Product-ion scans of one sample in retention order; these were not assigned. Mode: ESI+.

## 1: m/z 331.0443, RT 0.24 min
(80.9480, 100), (82.9450, 96), (287.0550, 77), (243.0654, 62), (96.9219, 52), (225.0550, 50), (331.0491, 49), (269.0446, 38), (56.9653, 34), (199.0751, 25), (305.0640, 25), (261.0763, 11), (98.9192, 11), (134.0188, 10), (211.1051, 9), (130.0170, 6), (191.0386, 6), (164.0236, 6), (219.0830, 5), (201.0555, 5), (314.0830, 5), (251.0331, 5), (288.0606, 5), (217.0860, 5), (125.1072, 5), (142.0173, 5), (115.9855, 4)

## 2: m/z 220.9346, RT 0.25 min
(177.0612, 100), (90.9766, 91), (104.9925, 53), (80.9480, 53), (159.0505, 29), (203.0531, 26), (178.0641, 24), (87.9769, 21), (82.9449, 21), (160.0539, 10), (62.9821, 8), (203.0377, 7), (193.8661, 5)

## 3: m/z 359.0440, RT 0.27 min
(359.0437, 100), (269.0482, 58), (199.9904, 19), (287.0586, 17), (301.0379, 13), (204.0243, 13), (132.0031, 9), (62.9821, 9), (257.0483, 8), (255.0326, 8), (134.0188, 5), (315.0534, 5), (138.0525, 5), (146.0187, 4), (226.0060, 4), (160.0345, 3), (189.0609, 3)

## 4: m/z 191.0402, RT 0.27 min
(191.0402, 100), (173.0297, 23), (62.9821, 5), (80.9479, 1)

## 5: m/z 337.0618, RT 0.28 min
(337.0616, 100), (204.0243, 30), (132.0031, 18), (279.0560, 17), (203.0766, 16), (175.0454, 10), (217.0560, 8), (247.0664, 7), (138.0525, 7), (233.0510, 7), (178.0087, 6), (146.0189, 5), (221.0876, 5), (80.9480, 5), (160.0344, 4), (62.9822, 4), (164.0295, 4), (261.0454, 3), (235.0661, 2), (140.0683, 2), (221.0524, 2), (265.0645, 2), (189.0610, 2), (72.0811, 2), (134.0190, 2), (182.0424, 2), (162.0506, 2), (82.9450, 2)

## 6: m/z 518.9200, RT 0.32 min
(403.0078, 100), (460.9653, 26), (80.9478, 11)

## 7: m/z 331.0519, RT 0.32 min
(287.0546, 100), (331.0497, 73), (243.0651, 70), (225.0546, 67), (56.9652, 46), (269.0441, 38), (305.0651, 33), (199.0752, 27), (261.0756, 16), (164.0230, 14), (125.1073, 11), (217.0859, 11), (142.0175, 9), (200.0228, 8), (201.0541, 8), (231.0649, 8), (130.0176, 7), (72.9599, 7), (144.0331, 6), (211.1052, 6), (181.0646, 6), (197.0593, 6), (146.0124, 6), (128.0018, 6), (213.0541, 6), (288.0591, 6), (160.0277, 5), (172.0284, 5)

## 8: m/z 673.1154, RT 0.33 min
(337.0616, 100), (315.0794, 66), (381.0256, 34), (204.0242, 10), (199.9904, 6), (279.0560, 5), (338.0643, 5), (203.0765, 4), (673.1146, 4)

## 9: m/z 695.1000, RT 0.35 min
(359.0440, 100), (337.0621, 77), (269.0479, 33), (204.0244, 18), (199.9902, 18), (403.0075, 16), (315.0810, 13), (301.0379, 6), (287.0581, 6), (279.0569, 5), (138.0523, 5), (203.0761, 5), (360.0471, 4)

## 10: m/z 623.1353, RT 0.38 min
(331.0445, 100), (287.0546, 43), (243.0651, 20), (305.0650, 16), (225.0547, 15), (269.0441, 10), (261.0756, 5), (349.0555, 4), (332.0483, 4)

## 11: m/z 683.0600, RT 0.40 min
(315.0788, 100), (390.9810, 33), (72.0812, 12), (408.9851, 12), (353.0263, 10), (316.0828, 10), (667.1904, 8), (601.7413, 8), (586.5132, 8), (64.8940, 7), (550.1865, 7), (53.8977, 6)

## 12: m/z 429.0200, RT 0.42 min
(331.0445, 100), (287.0545, 62), (243.0648, 32), (225.0545, 30), (305.0656, 21), (269.0443, 21), (261.0757, 8), (56.9652, 8), (349.0557, 8), (332.0484, 5)

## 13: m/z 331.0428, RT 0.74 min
(287.0545, 100), (243.0650, 77), (225.0545, 68), (56.9653, 40), (269.0443, 38), (305.0652, 36), (199.0751, 21), (164.0234, 14), (217.0859, 13), (261.0760, 12), (125.1072, 12), (231.0653, 11), (72.9598, 8), (142.0173, 8), (172.0276, 8), (144.0335, 7), (201.0541, 7), (200.0233, 4), (245.0441, 4)

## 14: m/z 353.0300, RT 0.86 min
(353.0273, 100), (309.0363, 14), (265.0479, 13), (186.0043, 10), (96.9574, 9), (132.1010, 7), (133.8473, 7), (81.0394, 6)

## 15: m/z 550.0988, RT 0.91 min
(188.0706, 100), (205.0978, 36), (146.0598, 21), (363.1201, 6), (242.1895, 6), (546.2937, 6), (171.9587, 6), (99.9962, 6), (213.2276, 5), (263.0617, 5), (130.9959, 4), (56.9942, 4)

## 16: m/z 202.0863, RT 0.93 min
(184.0757, 100), (202.0866, 41), (156.0808, 33), (157.0761, 10), (78.9241, 5)

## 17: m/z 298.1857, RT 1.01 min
(136.0617, 100), (61.0111, 11), (196.0701, 8), (56.9863, 6)

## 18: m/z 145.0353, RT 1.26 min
(122.0192, 100), (84.9598, 29), (118.0650, 14), (97.0075, 11), (102.9701, 7), (120.9808, 4)

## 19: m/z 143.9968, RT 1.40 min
(84.9597, 100), (122.0192, 33), (120.0235, 27), (102.9702, 25), (120.9808, 13), (97.0075, 11)

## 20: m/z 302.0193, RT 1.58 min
(112.0995, 100), (70.0654, 27), (72.9374, 11), (302.0167, 10), (90.9477, 9), (117.9584, 7), (226.2767, 7), (56.9012, 6), (71.9293, 6), (95.0592, 6)

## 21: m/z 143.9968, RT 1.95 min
(84.9597, 100), (122.0191, 38), (120.0235, 36), (102.9702, 26), (97.0076, 15), (120.9807, 13)

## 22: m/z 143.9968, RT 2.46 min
(84.9598, 100), (122.0192, 51), (120.0235, 47), (102.9702, 23), (97.0076, 17), (120.9808, 13)

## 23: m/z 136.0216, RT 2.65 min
(136.0215, 100), (91.0541, 6), (81.0700, 3), (76.9332, 2), (68.9648, 2), (60.0128, 2), (73.0987, 2)

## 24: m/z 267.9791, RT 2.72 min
(225.9684, 100), (117.0572, 32), (267.9792, 28), (143.0726, 22), (169.0520, 5), (226.9720, 4)

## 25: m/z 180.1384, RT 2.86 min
(56.9652, 100), (116.0019, 49), (180.1377, 47), (134.0124, 45), (97.9913, 45), (116.9720, 31), (166.0773, 15), (139.9874, 11), (156.9685, 4), (152.0226, 4)

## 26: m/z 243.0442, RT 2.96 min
(197.0119, 100), (215.0224, 40), (91.0541, 19), (179.0016, 12), (198.0155, 4)

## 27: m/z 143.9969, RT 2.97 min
(84.9598, 100), (122.0192, 56), (120.0236, 45), (97.0075, 22), (102.9702, 22), (120.9807, 11), (78.9973, 4)

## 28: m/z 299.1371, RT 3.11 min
(299.1384, 100), (271.1441, 32), (212.1305, 11), (284.1158, 5), (211.1229, 4), (225.1019, 4), (282.1092, 3), (198.1145, 3), (239.1189, 3), (254.1190, 3), (91.9125, 3), (197.8779, 2), (104.1442, 2)

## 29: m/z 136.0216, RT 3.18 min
(136.0215, 100), (91.0541, 4), (79.0542, 3), (107.0858, 3), (107.0493, 2), (128.8800, 2), (54.9823, 2)

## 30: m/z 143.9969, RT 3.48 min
(84.9597, 100), (122.0191, 75), (120.0235, 43), (102.9702, 23), (97.0075, 21), (120.9807, 12), (79.0179, 7), (88.0232, 5)

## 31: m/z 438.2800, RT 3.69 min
(438.2839, 100), (274.2168, 51), (368.8894, 6), (243.9599, 6), (171.0218, 6), (166.0301, 6), (80.0495, 5)

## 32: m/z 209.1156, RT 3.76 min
(84.9598, 100), (135.0801, 19), (143.9969, 19), (102.9703, 17), (209.1151, 12), (149.0598, 10), (120.9802, 8), (52.9081, 7)

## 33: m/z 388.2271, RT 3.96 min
(210.1854, 100), (388.2259, 38), (268.1732, 28), (285.1980, 8), (179.0489, 8), (251.1461, 7), (97.0107, 7), (350.0327, 6), (186.0453, 5), (84.0448, 5)

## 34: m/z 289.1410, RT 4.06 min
(289.1405, 100), (90.9765, 56), (220.9348, 10), (160.0218, 6), (84.9597, 4), (144.8592, 4), (89.8848, 4), (250.2810, 4)

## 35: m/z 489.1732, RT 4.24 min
(443.1407, 100), (425.1288, 45), (172.9428, 34), (190.9527, 32), (407.1186, 21), (345.1734, 18), (327.1634, 14), (444.1431, 14), (154.9320, 7), (363.1833, 7), (195.9581, 6), (444.3088, 4)

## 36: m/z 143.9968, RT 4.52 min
(84.9598, 100), (122.0192, 95), (79.0180, 83), (88.0232, 55), (120.0236, 39), (121.9661, 29), (102.9702, 27), (97.0077, 19), (120.9805, 15), (56.9653, 12), (70.0129, 9), (60.9581, 7)

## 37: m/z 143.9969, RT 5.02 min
(84.9598, 100), (122.0192, 97), (121.9662, 95), (79.0181, 56), (88.0232, 39), (120.0237, 30), (102.9702, 25), (62.9294, 20), (97.0078, 16), (120.9808, 14), (120.9651, 10), (56.9652, 10), (103.9556, 8), (60.9581, 5)

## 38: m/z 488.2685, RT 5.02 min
(488.2698, 100), (470.2548, 12), (444.2782, 7), (94.9077, 6), (314.1897, 5), (91.9108, 5), (198.1263, 5), (111.9082, 4), (50.9774, 4)

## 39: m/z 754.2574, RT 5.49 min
(299.1377, 100), (286.1307, 38), (317.0958, 12), (668.8270, 11), (450.1169, 10), (125.0051, 9), (300.1451, 8), (93.0530, 7), (84.8929, 7), (257.1895, 7)

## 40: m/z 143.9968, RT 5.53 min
(84.9597, 100), (79.0180, 79), (121.9661, 76), (122.0191, 72), (88.0231, 65), (120.0236, 19), (102.9702, 19), (56.9652, 17), (62.9294, 14), (97.0077, 13), (70.0128, 9), (60.9581, 9), (120.9647, 9), (120.9806, 9), (103.9558, 7)

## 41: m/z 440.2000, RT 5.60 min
(440.2026, 100), (80.9477, 24)

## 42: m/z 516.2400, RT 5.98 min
(473.1968, 100), (455.1860, 30), (172.9524, 14), (210.9675, 13), (319.1953, 12), (228.9777, 11), (154.9416, 10), (337.2064, 10), (91.9138, 8), (468.4323, 8), (474.2019, 7), (407.6664, 7), (148.9782, 6), (251.0600, 6)

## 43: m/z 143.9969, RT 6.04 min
(79.0180, 100), (88.0232, 92), (121.9662, 87), (84.9598, 81), (122.0193, 60), (56.9653, 23), (102.9701, 23), (62.9294, 15), (120.0236, 15), (120.9649, 14), (60.9581, 14), (70.0129, 10), (120.9808, 6), (103.9556, 6), (97.0077, 5)

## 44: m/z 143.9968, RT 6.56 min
(121.9661, 100), (79.0180, 68), (88.0232, 53), (84.9598, 32), (122.0189, 22), (62.9295, 18), (120.9648, 13), (103.9553, 12), (56.9652, 12), (102.9700, 8), (60.9581, 4)

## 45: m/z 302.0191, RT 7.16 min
(112.0994, 100), (70.0654, 20), (302.0188, 12), (90.9476, 9), (72.9374, 8), (71.9296, 5), (99.0915, 5), (99.9478, 5), (116.9506, 4)

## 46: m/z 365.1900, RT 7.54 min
(301.1453, 100), (319.1564, 83), (281.1192, 25), (299.1295, 22), (279.1035, 12), (337.1671, 9), (283.1352, 8), (320.1602, 8), (297.1144, 6), (72.9373, 6)

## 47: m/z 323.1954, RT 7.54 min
(323.1955, 100), (264.9879, 65), (319.1557, 13), (239.0097, 10), (196.9977, 10), (301.1470, 9), (198.9545, 8), (212.9699, 8), (97.9611, 6), (265.1751, 6), (129.1266, 6), (227.1851, 6)

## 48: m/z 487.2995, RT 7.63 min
(375.1722, 100), (319.1092, 54), (263.0464, 49), (57.0703, 37), (451.3020, 19), (431.2348, 18), (376.1750, 5)

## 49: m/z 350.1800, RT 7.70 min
(327.1613, 100), (309.1507, 92), (307.1346, 52), (305.1183, 16), (328.1657, 12), (310.1539, 9), (325.1453, 9), (350.1784, 4), (81.0698, 4)

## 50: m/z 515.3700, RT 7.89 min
(515.3706, 100), (363.1717, 3), (91.9138, 2), (465.2137, 2), (125.0257, 2), (105.0527, 2), (176.9305, 2)

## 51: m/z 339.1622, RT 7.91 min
(191.0006, 100), (339.1639, 41), (176.9850, 39), (205.0168, 31), (227.0378, 29), (187.0061, 25), (172.9904, 24), (337.1466, 22), (142.9798, 11), (241.0536, 11), (201.0214, 11), (173.0265, 11), (167.0163, 10), (169.0312, 9), (159.0109, 9), (155.0162, 8), (132.9956, 8), (156.9954, 8), (184.9901, 8), (215.0377, 8), (231.0319, 8), (171.0103, 8), (183.0473, 7), (255.0681, 7), (144.9958, 7), (91.9138, 5), (83.0854, 5)

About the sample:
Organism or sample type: Homo sapiens
Acquired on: Q Exactive
This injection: clinical group: sleep deprivation; extract: methanol-water (4:1); time: Visit1; method: C18 positive mode Q Exactive; sampling clock time: 17:20; material: blood plasma
Study: ONR Primary - Human-Plasma
MassIVE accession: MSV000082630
